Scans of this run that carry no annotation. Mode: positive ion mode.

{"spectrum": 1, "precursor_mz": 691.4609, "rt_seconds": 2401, "peaks": {"117.089": 55, "157.110": 67, "194.095": 50, "272.287": 38, "287.196": 48, "311.205": 47, "311.261": 40, "316.865": 43, "371.250": 38, "375.234": 45, "396.087": 62, "423.784": 54, "425.022": 49, "442.280": 61, "483.986": 42, "493.797": 57, "537.474": 43, "560.480": 48, "568.120": 42, "591.350": 51, "620.280": 42, "643.418": 43, "644.891": 43, "646.306": 39, "654.559": 50, "688.627": 55, "689.513": 58, "691.462": 100}}

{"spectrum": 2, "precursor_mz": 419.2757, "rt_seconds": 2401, "peaks": {"115.051": 36, "121.966": 17, "137.055": 30, "163.095": 21, "202.126": 29, "207.859": 14, "212.095": 39, "216.916": 17, "293.230": 31, "297.115": 28, "303.242": 40, "321.156": 31, "322.145": 30, "349.182": 34, "353.266": 34, "379.303": 52, "389.182": 31, "398.362": 61, "401.361": 33, "415.469": 16, "415.846": 12, "416.195": 39, "416.260": 37, "416.296": 32, "416.345": 33, "417.307": 44, "417.338": 40, "419.271": 100}}

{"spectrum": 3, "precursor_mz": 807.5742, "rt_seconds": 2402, "peaks": {"76.992": 29, "146.113": 28, "146.984": 72, "155.011": 32, "176.092": 27, "184.074": 53, "186.115": 26, "204.153": 29, "205.135": 29, "209.039": 25, "248.244": 32, "249.264": 30, "255.085": 25, "282.282": 27, "415.919": 34, "433.834": 26, "437.179": 25, "468.357": 34, "476.098": 26, "600.405": 31, "625.537": 29, "627.538": 54, "666.433": 26, "792.372": 27, "804.585": 36, "805.543": 40, "805.956": 29, "807.580": 100}}

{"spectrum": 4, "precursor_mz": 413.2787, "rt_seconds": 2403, "peaks": {"105.039": 15, "209.171": 20, "214.154": 14, "232.155": 12, "237.842": 23, "247.868": 13, "264.099": 10, "270.302": 22, "301.133": 16, "312.321": 15, "344.255": 22, "350.345": 15, "363.128": 19, "369.156": 12, "371.160": 100, "372.164": 14, "372.228": 6, "373.164": 13, "389.189": 13, "411.105": 20, "411.257": 23, "411.315": 15, "411.353": 15, "411.727": 8, "413.273": 71}}

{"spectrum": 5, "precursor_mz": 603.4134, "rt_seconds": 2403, "peaks": {"93.066": 31, "122.063": 34, "133.098": 29, "180.982": 36, "196.971": 29, "214.981": 35, "215.005": 26, "216.083": 31, "228.999": 26, "233.038": 28, "235.101": 30, "246.005": 30, "247.815": 42, "279.116": 29, "297.115": 27, "319.224": 26, "371.156": 30, "375.196": 39, "390.240": 38, "472.269": 28, "505.301": 44, "599.406": 30, "600.433": 32, "601.348": 32, "601.461": 26, "601.533": 28, "601.563": 55, "603.407": 100}}

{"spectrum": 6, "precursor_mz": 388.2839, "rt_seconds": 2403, "peaks": {"131.864": 7, "137.062": 13, "170.097": 13, "171.012": 14, "271.110": 9, "292.148": 6, "295.144": 12, "304.109": 11, "327.151": 10, "332.279": 9, "345.182": 11, "347.262": 14, "371.162": 15, "383.751": 7, "385.299": 11, "385.373": 12, "386.209": 8, "386.310": 17, "386.432": 4, "388.283": 100}}

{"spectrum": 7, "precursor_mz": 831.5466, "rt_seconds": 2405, "peaks": {"117.091": 17, "184.075": 21, "184.102": 14, "206.050": 16, "251.123": 15, "267.969": 16, "295.910": 15, "357.143": 18, "357.179": 15, "375.177": 14, "407.253": 24, "423.661": 18, "443.209": 15, "447.307": 14, "449.288": 14, "485.320": 14, "516.662": 15, "617.425": 15, "622.481": 15, "653.546": 15, "751.008": 21, "828.564": 15, "828.700": 14, "829.444": 17, "829.586": 14, "829.601": 17, "829.726": 25, "831.541": 100}}

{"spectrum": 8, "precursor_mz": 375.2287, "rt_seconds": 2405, "peaks": {"102.126": 9, "141.089": 10, "205.075": 13, "216.152": 7, "249.176": 8, "277.208": 9, "287.088": 7, "307.046": 9, "320.266": 9, "330.197": 6, "334.309": 8, "348.263": 3, "356.394": 8, "371.058": 3, "372.166": 10, "372.304": 6, "372.397": 3, "373.159": 8, "373.218": 9, "373.224": 8, "373.274": 8, "375.228": 100}}

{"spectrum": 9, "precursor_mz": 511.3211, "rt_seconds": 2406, "peaks": {"124.102": 38, "172.056": 23, "200.101": 21, "218.154": 17, "240.919": 28, "254.088": 16, "257.173": 17, "285.244": 20, "327.133": 19, "371.169": 18, "372.160": 29, "375.219": 51, "375.261": 17, "376.086": 18, "376.234": 21, "409.257": 16, "415.266": 20, "444.206": 20, "452.096": 21, "475.386": 16, "508.153": 16, "508.207": 17, "508.332": 26, "508.435": 23, "509.283": 22, "509.346": 16, "509.593": 19, "511.319": 100}}

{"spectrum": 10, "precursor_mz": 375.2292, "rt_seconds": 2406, "peaks": {"98.063": 9, "102.905": 6, "130.852": 7, "149.044": 9, "175.025": 9, "209.992": 8, "218.157": 5, "219.107": 10, "254.935": 8, "261.181": 5, "275.163": 4, "284.824": 6, "290.169": 6, "331.985": 5, "343.167": 6, "357.243": 7, "358.237": 2, "361.742": 6, "371.131": 5, "372.156": 11, "372.677": 3, "373.270": 4, "373.337": 3, "375.226": 100}}

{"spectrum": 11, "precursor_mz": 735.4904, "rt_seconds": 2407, "peaks": {"131.102": 20, "147.096": 22, "149.139": 20, "158.124": 24, "194.997": 19, "215.150": 18, "282.285": 18, "310.202": 18, "327.143": 21, "333.197": 19, "371.155": 18, "377.755": 29, "385.455": 21, "407.277": 38, "408.268": 18, "435.256": 20, "464.305": 23, "556.846": 19, "568.670": 18, "603.361": 18, "608.433": 17, "693.358": 17, "706.952": 17, "731.507": 21, "732.534": 17, "732.698": 17, "733.548": 41, "735.484": 100}}

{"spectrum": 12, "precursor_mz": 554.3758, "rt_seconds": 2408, "peaks": {"51.905": 47, "117.093": 41, "166.052": 88, "173.080": 100, "173.198": 45, "221.223": 33, "227.812": 57, "240.906": 33, "269.067": 37, "270.279": 32, "279.153": 35, "282.118": 37, "289.028": 36, "299.198": 57, "345.193": 33, "385.154": 38, "407.257": 34, "448.829": 35, "522.874": 31, "535.608": 47, "550.613": 44, "550.649": 31, "551.631": 89, "551.863": 31, "552.026": 35, "552.350": 54, "552.631": 71, "552.745": 32}}

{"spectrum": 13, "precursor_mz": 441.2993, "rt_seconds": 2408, "peaks": {"116.945": 21, "129.988": 26, "173.073": 30, "183.191": 32, "188.068": 17, "216.752": 17, "228.990": 15, "282.085": 22, "288.140": 18, "308.896": 22, "315.118": 15, "339.053": 19, "370.732": 16, "371.159": 76, "372.165": 42, "372.191": 21, "373.162": 20, "373.222": 16, "375.226": 62, "376.229": 24, "377.271": 19, "421.025": 15, "422.340": 19, "423.289": 15, "439.145": 18, "439.247": 19, "439.330": 20, "441.297": 100}}

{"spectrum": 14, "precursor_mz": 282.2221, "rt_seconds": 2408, "peaks": {"134.096": 100, "134.121": 19, "135.090": 19, "168.059": 10, "203.137": 14, "210.127": 13, "211.152": 13, "215.013": 16, "216.012": 11, "235.925": 6, "237.140": 12, "241.166": 11, "242.251": 12, "242.877": 10, "250.741": 8, "280.111": 18, "282.222": 74}}

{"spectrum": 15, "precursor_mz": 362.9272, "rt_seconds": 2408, "peaks": {"61.002": 25, "91.051": 17, "108.042": 12, "158.964": 82, "176.887": 18, "185.928": 17, "202.123": 16, "202.876": 17, "212.089": 7, "226.951": 100, "233.077": 18, "250.927": 15, "280.190": 19, "283.265": 17, "290.244": 7, "302.159": 16, "317.173": 20, "360.340": 18, "361.156": 21, "361.231": 14, "361.386": 5}}

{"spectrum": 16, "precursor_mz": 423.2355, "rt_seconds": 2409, "peaks": {"55.922": 21, "123.065": 27, "133.048": 61, "149.044": 22, "150.051": 30, "167.066": 32, "169.830": 26, "212.863": 34, "222.900": 32, "226.954": 27, "240.919": 18, "245.188": 26, "263.236": 26, "298.124": 18, "308.908": 71, "340.347": 22, "342.769": 15, "343.222": 20, "351.358": 26, "353.221": 33, "353.262": 12, "357.146": 29, "385.174": 30, "420.318": 27, "421.232": 100, "421.281": 24, "421.347": 31, "423.234": 79}}

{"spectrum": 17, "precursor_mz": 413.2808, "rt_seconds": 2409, "peaks": {"134.990": 35, "158.963": 48, "185.077": 32, "201.016": 30, "242.072": 22, "303.772": 37, "309.155": 11, "319.913": 47, "340.244": 28, "343.134": 33, "371.164": 56, "372.158": 57, "372.201": 29, "373.167": 32, "383.143": 18, "387.359": 32, "389.232": 10, "393.371": 29, "394.228": 32, "410.062": 26, "410.257": 100, "410.755": 44, "411.101": 12, "411.258": 53, "411.270": 29, "411.315": 22, "411.682": 43}}

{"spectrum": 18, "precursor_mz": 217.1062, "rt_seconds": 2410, "peaks": {"47.001": 2, "107.079": 2, "125.119": 18, "159.088": 26, "161.109": 26, "173.114": 17, "174.092": 15, "187.093": 19, "194.952": 16, "199.126": 15, "214.782": 15, "215.037": 21, "215.069": 19, "215.124": 23, "217.106": 100}}

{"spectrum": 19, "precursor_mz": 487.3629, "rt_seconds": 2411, "peaks": {"158.965": 18, "164.025": 23, "186.026": 26, "232.137": 16, "240.922": 14, "274.207": 25, "308.914": 19, "310.201": 13, "319.302": 26, "321.138": 28, "326.909": 19, "329.132": 17, "355.160": 16, "400.870": 25, "419.178": 13, "444.877": 15, "449.322": 16, "449.385": 16, "453.357": 15, "454.294": 21, "473.285": 12, "473.346": 19, "484.335": 21, "484.379": 16, "485.105": 16, "485.340": 47, "485.397": 16, "487.365": 100}}

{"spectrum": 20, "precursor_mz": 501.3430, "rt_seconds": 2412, "peaks": {"90.971": 4, "123.013": 5, "129.986": 4, "137.011": 4, "155.080": 5, "158.964": 9, "171.019": 5, "174.118": 5, "226.949": 20, "227.961": 4, "291.852": 4, "326.395": 5, "327.204": 4, "383.400": 5, "413.278": 5, "429.292": 4, "435.280": 4, "437.237": 4, "453.171": 6, "455.336": 11, "456.340": 5, "463.305": 5, "467.793": 5, "498.392": 4, "499.311": 5, "499.348": 4, "499.379": 5, "501.338": 100}}

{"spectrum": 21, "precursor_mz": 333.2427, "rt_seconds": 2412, "peaks": {"91.053": 12, "127.053": 19, "129.984": 7, "153.864": 10, "158.965": 20, "197.971": 38, "207.096": 30, "221.966": 16, "225.109": 20, "240.265": 18, "265.963": 19, "266.963": 9, "280.937": 17, "290.176": 27, "302.944": 23, "315.676": 7, "331.204": 41, "331.271": 17, "333.239": 100}}

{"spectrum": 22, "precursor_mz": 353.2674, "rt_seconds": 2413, "peaks": {"84.927": 20, "113.076": 31, "129.988": 28, "149.129": 22, "157.015": 25, "171.139": 36, "265.837": 27, "279.116": 35, "314.204": 25, "314.698": 26, "321.327": 25, "331.304": 28, "338.342": 59, "339.126": 29, "339.943": 12, "347.247": 22, "351.220": 25, "351.253": 27, "351.339": 20, "353.269": 100}}

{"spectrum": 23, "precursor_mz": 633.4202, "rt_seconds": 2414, "peaks": {"123.116": 11, "158.962": 24, "199.089": 12, "220.180": 12, "227.959": 12, "249.159": 12, "269.139": 14, "294.942": 12, "299.186": 13, "299.220": 11, "346.139": 14, "350.135": 11, "371.177": 10, "428.164": 11, "430.915": 22, "453.217": 11, "457.793": 17, "461.354": 11, "469.231": 12, "483.101": 11, "495.092": 11, "547.219": 11, "554.375": 12, "598.411": 14, "609.056": 14, "631.395": 11, "631.489": 11, "633.420": 100}}

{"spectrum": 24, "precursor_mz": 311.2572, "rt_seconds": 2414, "peaks": {"71.952": 22, "157.125": 25, "181.089": 31, "191.818": 28, "206.810": 29, "222.945": 20, "226.128": 18, "227.164": 31, "239.227": 33, "243.215": 40, "256.255": 36, "261.217": 38, "267.188": 32, "268.255": 27, "271.257": 26, "286.047": 27, "298.151": 24, "309.036": 33, "309.132": 99, "309.225": 30, "311.256": 100}}

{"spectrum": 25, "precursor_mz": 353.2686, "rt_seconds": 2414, "peaks": {"100.082": 7, "124.122": 22, "158.963": 19, "239.282": 23, "240.916": 21, "240.956": 17, "259.836": 21, "268.962": 30, "270.279": 20, "294.850": 29, "313.288": 28, "321.302": 30, "326.827": 19, "329.168": 20, "331.000": 4, "331.301": 55, "338.171": 19, "338.340": 100, "351.190": 22, "351.257": 26, "351.291": 24, "353.267": 83}}

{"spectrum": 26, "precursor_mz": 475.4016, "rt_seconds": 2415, "peaks": {"121.013": 64, "137.006": 39, "137.025": 24, "155.001": 26, "171.011": 31, "172.121": 21, "205.109": 22, "212.144": 28, "221.096": 21, "223.113": 24, "244.047": 20, "319.892": 19, "389.378": 20, "391.320": 19, "407.259": 28, "407.264": 29, "408.249": 21, "409.043": 19, "411.013": 20, "411.109": 22, "411.961": 22, "439.310": 19, "441.360": 22, "457.376": 35, "472.331": 23, "473.339": 54, "473.368": 24, "475.399": 100}}

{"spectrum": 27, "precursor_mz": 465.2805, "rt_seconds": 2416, "peaks": {"105.006": 41, "145.089": 40, "155.943": 34, "172.114": 32, "174.097": 39, "188.104": 71, "190.122": 41, "202.122": 50, "216.135": 72, "224.903": 31, "257.182": 29, "276.256": 32, "282.148": 38, "294.310": 29, "319.312": 31, "334.778": 32, "340.200": 34, "351.172": 37, "374.199": 31, "407.233": 64, "407.295": 30, "408.240": 33, "426.330": 31, "447.271": 34, "462.491": 36, "463.303": 100, "463.353": 39, "463.771": 31}}

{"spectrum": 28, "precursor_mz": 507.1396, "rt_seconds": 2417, "peaks": {"128.122": 16, "137.055": 23, "238.762": 20, "283.181": 17, "301.202": 17, "322.876": 16, "323.151": 21, "368.205": 22, "371.161": 100, "372.204": 16, "373.161": 19, "373.203": 17, "374.202": 19, "411.238": 18, "436.193": 21, "438.299": 48, "439.149": 64, "440.146": 16, "443.208": 17, "462.456": 18, "467.216": 23, "469.274": 22, "489.267": 18, "503.804": 16, "504.321": 22, "504.849": 20, "505.260": 18, "505.372": 27}}

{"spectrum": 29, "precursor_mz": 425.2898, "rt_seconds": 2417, "peaks": {"134.052": 28, "149.046": 56, "166.005": 20, "167.076": 22, "218.921": 24, "221.116": 24, "222.900": 24, "240.940": 14, "248.172": 24, "252.881": 17, "256.755": 17, "258.872": 16, "311.179": 16, "330.888": 15, "331.199": 19, "331.894": 13, "343.207": 14, "353.277": 21, "355.261": 17, "357.147": 16, "364.178": 11, "385.255": 11, "403.343": 20, "413.504": 14, "422.313": 13, "422.425": 11, "423.272": 14, "425.290": 100}}

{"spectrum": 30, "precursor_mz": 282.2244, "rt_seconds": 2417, "peaks": {"62.950": 17, "81.059": 19, "134.095": 28, "135.106": 21, "174.129": 21, "209.067": 11, "211.117": 4, "213.151": 21, "224.140": 17, "227.146": 26, "252.296": 5, "253.169": 10, "257.070": 14, "267.165": 16, "280.154": 13, "280.227": 24, "282.222": 100}}

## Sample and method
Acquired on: maXis
Run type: medium control
Dose: 2 mg per 100 uL
Material: plant feed
Data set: Autism MIA mouse model 20140808
Keywords: proteomics
